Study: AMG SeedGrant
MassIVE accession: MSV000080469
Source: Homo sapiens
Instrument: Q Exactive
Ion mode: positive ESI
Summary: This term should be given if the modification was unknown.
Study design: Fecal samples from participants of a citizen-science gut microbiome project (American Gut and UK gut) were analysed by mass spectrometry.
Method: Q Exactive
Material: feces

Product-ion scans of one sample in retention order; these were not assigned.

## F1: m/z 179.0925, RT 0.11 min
strong (>30%): 137.9226 155.9332 155.9745
medium (5-30%): 84.9602 96.8967 116.9717 137.0823 137.9641 141.9590 173.9433
weak (<5%): 132.9581 179.0930

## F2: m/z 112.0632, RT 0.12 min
strong (>30%): 89.0024 98.0076

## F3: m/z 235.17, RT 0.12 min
strong (>30%): 113.9639 131.9744 193.9299 211.9411 235.1678
medium (5-30%): 84.9602 155.9738 179.1057 188.9244 196.9052 214.9165 229.9276
weak (<5%): 104.8887

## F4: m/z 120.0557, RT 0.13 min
strong (>30%): 78.9311 96.9414
medium (5-30%): 84.9603 88.0048 97.0098 113.9640 114.9519
weak (<5%): 85.0070 97.0150

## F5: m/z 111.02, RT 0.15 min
strong (>30%): 88.0047 97.0099
medium (5-30%): 87.0046 106.0152

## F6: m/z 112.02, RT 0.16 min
strong (>30%): 89.0024 98.0076
medium (5-30%): 88.0048 88.9528 107.0128
weak (<5%): 97.0099

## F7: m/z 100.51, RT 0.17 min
strong (>30%): 89.0024 98.0077
weak (<5%): 88.0047

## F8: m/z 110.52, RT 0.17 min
strong (>30%): 87.0045
medium (5-30%): 88.0047 96.0097 97.0099
weak (<5%): 77.9992

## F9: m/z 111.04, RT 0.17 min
strong (>30%): 88.0047 97.0099
medium (5-30%): 87.0045 106.0151

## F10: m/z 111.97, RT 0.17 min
strong (>30%): 89.0024 98.0076
medium (5-30%): 88.0047 88.9528 97.0100 107.0127 111.9687

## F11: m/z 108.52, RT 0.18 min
strong (>30%): 86.0069
medium (5-30%): 85.0073 88.0047 95.0121 97.0098
weak (<5%): 77.0016

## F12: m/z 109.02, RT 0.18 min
strong (>30%): 86.0069
medium (5-30%): 77.0016 95.0121

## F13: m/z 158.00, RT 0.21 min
strong (>30%): 106.9922 125.0026
medium (5-30%): 78.9975 97.0080 111.9685 129.9786

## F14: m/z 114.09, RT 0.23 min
strong (>30%): 90.9481 114.0915
medium (5-30%): 108.9585

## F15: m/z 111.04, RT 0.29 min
strong (>30%): 88.0046 97.0099
medium (5-30%): 87.0047 106.0154
weak (<5%): 79.0184

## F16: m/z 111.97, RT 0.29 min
strong (>30%): 88.9529 89.0024 98.0076 111.9686
medium (5-30%): 87.0047 106.9634

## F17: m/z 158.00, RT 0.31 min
strong (>30%): 106.9922 125.0026
medium (5-30%): 78.9974 97.0080 111.9686 129.9789

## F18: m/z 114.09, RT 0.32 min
strong (>30%): 90.9481 114.0915
medium (5-30%): 108.9585

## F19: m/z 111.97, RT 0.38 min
strong (>30%): 88.9528 89.0023 98.0077 111.9685
medium (5-30%): 106.9633

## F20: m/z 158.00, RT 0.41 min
strong (>30%): 106.9922 125.0026
medium (5-30%): 97.0080 111.9686 129.9790
weak (<5%): 78.9977

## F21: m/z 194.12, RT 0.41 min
strong (>30%): 170.9729 194.1174
medium (5-30%): 135.0441 141.9703 142.9778 188.9241
weak (<5%): 82.9338

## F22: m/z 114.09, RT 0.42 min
strong (>30%): 90.9482 114.0915
medium (5-30%): 108.9585

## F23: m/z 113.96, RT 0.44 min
strong (>30%): 90.9481 113.9639
medium (5-30%): 108.9585

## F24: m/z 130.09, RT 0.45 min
strong (>30%): 84.0813 130.0863
medium (5-30%): 87.0045 97.0080
weak (<5%): 113.9639

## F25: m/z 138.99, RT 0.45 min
strong (>30%): 115.9704
medium (5-30%): 79.9494 93.0701 113.9639 116.9723 121.0287 133.9807 134.0299
weak (<5%): 97.0652 131.9746

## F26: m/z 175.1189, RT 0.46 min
strong (>30%): 116.0708 175.1188
medium (5-30%): 130.0975 158.0923
weak (<5%): 112.0872 157.1082

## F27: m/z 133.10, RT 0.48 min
strong (>30%): 116.0708
medium (5-30%): 115.0868
weak (<5%): 87.0558

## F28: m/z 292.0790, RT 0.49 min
strong (>30%): 118.0864 122.9246 175.1189 292.0790
medium (5-30%): 112.8958 114.8935 123.9280 149.9927 165.9667 165.9880 175.0017 180.8943 208.0138 230.9224 231.9382

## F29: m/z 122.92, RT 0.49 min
strong (>30%): 100.0247 118.0350
medium (5-30%): 82.0144 94.9299 95.0497

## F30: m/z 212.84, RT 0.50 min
strong (>30%): 196.0478 212.8410
medium (5-30%): 116.0709
weak (<5%): 195.0627
